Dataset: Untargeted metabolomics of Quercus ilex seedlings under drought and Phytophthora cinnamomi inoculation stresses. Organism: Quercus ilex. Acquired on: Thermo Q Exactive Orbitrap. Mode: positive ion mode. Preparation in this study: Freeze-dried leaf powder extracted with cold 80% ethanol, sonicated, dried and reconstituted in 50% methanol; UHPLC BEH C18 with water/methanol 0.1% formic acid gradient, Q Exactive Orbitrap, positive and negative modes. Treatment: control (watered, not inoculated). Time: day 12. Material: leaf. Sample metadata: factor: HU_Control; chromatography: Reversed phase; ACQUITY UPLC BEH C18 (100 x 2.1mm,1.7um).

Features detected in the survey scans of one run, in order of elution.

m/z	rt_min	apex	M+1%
300.1549	0.49	6.9e6	-
238.0916	0.49	6.2e6	-
314.0910	0.49	6.0e6	-
150.0770	0.49	6.0e6	-
278.1228	0.49	5.9e6	-
194.1383	0.49	5.9e6	-
217.1290	0.49	5.7e6	-
162.1121	0.49	5.6e6	-
338.1072	0.49	5.5e6	-
194.1172	0.49	5.2e6	-
287.0795	0.49	5.2e6	-
149.0441	0.49	5.1e6	-
74.0962	0.49	5.1e6	-
202.1070	0.49	5.0e6	-
93.0333	0.49	4.7e6	-
174.1121	0.49	4.5e6	-
199.0707	0.49	4.3e6	-
178.1070	0.49	4.2e6	-
114.0911	0.49	3.9e6	-
270.1079	0.49	3.9e6	-
190.1069	0.49	3.8e6	-
308.1334	0.49	3.7e6	-
215.1386	0.49	3.6e6	-
86.0962	0.49	3.6e6	-
299.1330	0.49	3.5e6	-
141.0543	0.49	3.4e6	-
149.0376	0.49	3.3e6	-
935.0769	0.49	3.3e6	43
349.1710	0.49	3.2e6	-
176.1278	0.49	3.2e6	-
177.0389	0.49	3.2e6	-
242.1015	0.49	3.2e6	-
144.0399	0.49	3.0e6	-
227.0578	0.49	2.7e6	-
241.0371	0.49	2.7e6	-
265.0913	0.49	2.6e6	-
112.0867	0.49	2.5e6	-
71.0489	0.49	2.5e6	-
465.0654	0.49	2.4e6	-
172.1187	0.49	2.4e6	-
189.0501	0.49	2.4e6	-
303.0130	0.49	2.3e6	-
187.1072	0.49	2.3e6	-
217.1178	0.49	2.1e6	-
315.1183	0.49	1.9e6	-
328.1233	0.49	1.8e6	-
110.0598	0.49	1.8e6	-
201.0864	0.49	1.7e6	-
87.0074	0.49	1.6e6	-
168.0652	0.49	1.6e6	-
236.1488	0.49	1.6e6	-
152.0469	0.49	1.4e6	-
285.0635	0.49	1.4e6	-
125.0707	0.49	1.4e6	-
197.0918	0.49	1.2e6	-
117.0543	0.50	1.2e7	7
149.0805	0.50	1.1e7	-
241.1541	0.50	1.1e7	15
113.0594	0.50	9.9e6	-
152.0702	0.50	8.5e6	-
119.0700	0.50	8.1e6	-
199.0632	0.50	7.7e6	-
183.0682	0.50	7.2e6	-
197.0474	0.50	6.9e6	-
359.1000	0.50	5.1e6	-
220.1175	0.50	4.5e6	-
198.0757	0.50	4.3e6	-
156.0651	0.50	4.2e6	-
192.0498	0.50	3.9e6	-
292.1020	0.50	3.8e6	-
167.0369	0.50	3.7e6	-
181.0525	0.50	3.6e6	-
182.0807	0.50	3.5e6	-
315.0705	0.50	3.5e6	-
142.0859	0.50	2.6e6	-
396.1491	0.50	2.1e6	-
248.1124	0.50	1.9e6	-
173.0916	0.50	1.9e6	-
158.1172	0.50	1.8e6	-
179.0909	0.50	1.6e6	-
607.2070	0.50	1.6e6	-
867.2117	0.50	1.4e6	-
172.0965	0.50	1.4e6	-
269.0684	0.50	1.3e6	-
162.0757	0.50	9.0e6	-
171.0649	0.50	4.8e6	-
133.0492	0.50	4.7e6	-
497.0915	0.50	3.3e6	-
189.1231	0.50	2.0e6	-
236.0760	0.50	1.4e6	-
158.1536	0.50	1.3e6	-
241.0736	0.51	7.7e6	-
143.0700	0.51	5.4e6	-
293.0977	0.51	4.2e6	-
143.0336	0.51	4.0e6	-
153.0543	0.51	3.5e6	-
125.0231	0.51	3.3e6	-
307.0795	0.51	3.3e6	-
119.0335	0.51	2.2e6	-
190.0705	0.51	2.0e6	-
262.1280	0.51	1.9e6	-
153.0576	0.51	1.6e6	-
307.0953	0.51	1.6e6	-
344.1908	0.51	1.5e6	-
115.0751	0.51	1.3e6	-
107.0700	0.51	1.3e6	-
173.0553	0.51	7.2e6	-
289.0679	0.51	5.3e6	-
131.0101	0.51	4.4e6	-
158.0808	0.51	3.8e6	-
263.0881	0.51	3.1e6	-
253.0232	0.51	2.9e6	-
109.0646	0.51	2.6e6	-
357.0447	0.51	1.7e6	-
280.1386	0.52	8.9e6	14
274.0916	0.52	5.5e6	-
172.0601	0.52	4.8e6	-
310.1490	0.52	3.9e6	-
226.1280	0.52	3.3e6	-
79.0210	0.52	3.0e6	-
206.0655	0.52	2.5e6	-
211.0633	0.52	2.2e6	-
300.1437	0.52	1.3e6	-
188.0914	0.52	1.1e7	8
238.1280	0.52	7.9e6	11
72.0805	0.52	3.9e6	-
649.2176	0.52	2.1e6	-
328.1596	0.52	1.4e6	-
327.0740	0.52	1.3e6	-
123.0472	0.52	1.3e6	-
113.0343	0.53	6.5e6	-
160.0601	0.53	4.2e6	-
245.0763	0.53	2.4e6	-
298.1491	0.53	1.8e6	-
228.1072	0.53	1.8e6	-
224.0760	0.53	1.4e6	-
305.0840	0.54	4.6e6	-
275.0734	0.54	3.3e6	-
300.0867	0.54	1.4e6	-
189.0727	0.54	3.1e6	-
247.0420	0.54	1.3e6	-
345.0790	0.55	4.2e6	-
291.9871	0.55	2.5e6	-
340.1232	0.55	4.4e6	-
157.0104	0.57	8.0e6	4
89.0595	0.59	5.1e6	-
316.1597	0.60	2.4e6	-
321.1150	0.60	8.0e6	-
322.1121	0.61	1.6e6	15
124.0391	0.63	7.0e6	-
123.0550	0.64	4.1e6	7
102.1275	0.64	3.7e6	9
185.0413	0.65	2.0e6	-
229.1543	0.66	5.6e6	14
143.0676	0.66	5.2e6	6
103.0751	0.68	2.3e6	-
139.0387	0.68	7.2e6	-
85.0646	0.68	4.6e6	-
196.0576	0.68	1.5e6	-
150.0772	0.69	2.1e6	-
241.1542	0.69	1.9e6	12
111.0075	0.69	1.4e6	-
210.0605	0.70	6.1e6	-
129.0180	0.70	6.1e6	-
139.0023	0.70	3.5e6	7
147.0285	0.70	3.3e6	6
175.0233	0.70	2.9e6	7
152.0703	0.70	2.4e6	-
291.9508	0.70	1.9e6	-
193.0341	0.70	1.8e6	-
157.0129	0.70	1.3e6	-
332.1335	0.73	7.9e6	15
152.0315	0.74	5.1e6	-
259.0921	0.75	8.2e6	12
84.0442	0.75	3.0e6	-
324.1284	0.75	2.1e6	-
260.9926	0.77	1.4e6	-
240.1438	0.80	8.3e6	10
195.0861	0.80	5.9e6	8
177.0754	0.81	6.5e6	7
212.1125	0.81	2.5e6	8
176.0550	0.81	1.6e6	-
411.1466	0.82	3.1e6	16
136.0755	0.82	4.7e6	-
123.0438	0.82	2.1e6	8
165.0543	0.83	5.8e6	10
101.0231	0.84	4.4e6	-
147.0438	0.84	1.4e6	-
207.0860	0.86	4.0e6	8
252.1437	0.86	1.5e6	-
171.0650	0.86	1.3e6	-
138.0911	0.86	6.6e6	10
229.0679	0.86	4.2e6	8
153.0543	0.86	2.0e6	9
237.0729	0.86	1.9e6	11
355.0629	0.87	2.5e6	14
314.0913	0.87	1.8e6	14
350.1076	0.87	1.7e6	17
231.0836	0.87	1.0e7	8
226.1281	0.87	4.1e6	8
